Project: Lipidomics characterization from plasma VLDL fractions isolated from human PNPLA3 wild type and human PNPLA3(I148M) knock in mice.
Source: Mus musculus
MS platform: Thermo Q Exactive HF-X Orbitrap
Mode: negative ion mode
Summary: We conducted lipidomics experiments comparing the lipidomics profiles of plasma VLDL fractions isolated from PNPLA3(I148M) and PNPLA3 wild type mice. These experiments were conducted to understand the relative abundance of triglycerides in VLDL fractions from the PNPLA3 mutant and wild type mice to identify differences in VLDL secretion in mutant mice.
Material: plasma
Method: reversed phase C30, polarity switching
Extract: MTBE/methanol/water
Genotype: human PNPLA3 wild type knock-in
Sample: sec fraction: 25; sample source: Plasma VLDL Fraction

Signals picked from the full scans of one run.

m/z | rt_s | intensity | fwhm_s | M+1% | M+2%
425.4005 | 864 | 1.5e5 | 37 | - | -
224.8635 | 864 | 1.4e5 | 17 | - | -
213.6544 | 864 | 1.3e5 | 10 | - | -
937.6054 | 864 | 1.2e5 | 13 | - | -
602.8541 | 864 | 1.1e5 | 37 | - | -
213.8991 | 864 | 1.0e5 | 12 | - | -
460.8919 | 864 | 9.4e4 | 26 | - | -
505.9034 | 864 | 8.4e4 | 26 | - | -
508.8690 | 864 | 7.9e4 | 10 | - | -
572.8223 | 864 | 7.4e4 | 19 | - | -
1052.5387 | 864 | 6.3e4 | 8 | - | -
495.4784 | 864 | 6.1e4 | 9 | - | -
468.9418 | 864 | 2.6e5 | 30 | - | -
213.6479 | 864 | 1.8e5 | 10 | - | -
536.8643 | 864 | 1.6e5 | 53 | - | -
984.5508 | 864 | 1.2e5 | 8 | - | -
427.9714 | 864 | 1.2e5 | 29 | - | -
231.1102 | 864 | 7.9e4 | 9 | - | -
314.1088 | 864 | 7.6e4 | 53 | - | -
990.5677 | 865 | 2.8e5 | 10 | 46 | -
844.5643 | 865 | 1.4e5 | 12 | 73 | -
1058.5551 | 865 | 1.1e5 | 10 | - | -
590.8979 | 865 | 9.3e4 | 32 | - | -
581.5270 | 865 | 9.0e4 | 14 | - | -
649.5150 | 865 | 8.9e4 | 5 | - | -
548.8830 | 865 | 8.4e4 | 25 | - | -
219.0983 | 865 | 8.4e4 | 37 | - | -
216.1177 | 865 | 7.5e4 | 42 | - | -
1175.2903 | 866 | 9.3e4 | 3 | - | -
576.8824 | 866 | 9.1e4 | 57 | - | -
938.6082 | 866 | 8.3e4 | 10 | - | -
540.9239 | 867 | 1.1e5 | 31 | - | -
1173.2911 | 867 | 8.2e4 | 4 | 89 | -
213.9048 | 867 | 6.8e4 | 11 | - | -
716.5252 | 868 | 9.0e4 | 12 | - | -
452.9231 | 868 | 8.1e4 | 10 | - | -
574.8197 | 868 | 6.7e4 | 9 | - | -
248.9395 | 869 | 2.9e5 | 5 | - | -
249.0017 | 869 | 2.9e5 | 9 | - | -
881.6120 | 869 | 2.0e5 | 18 | - | -
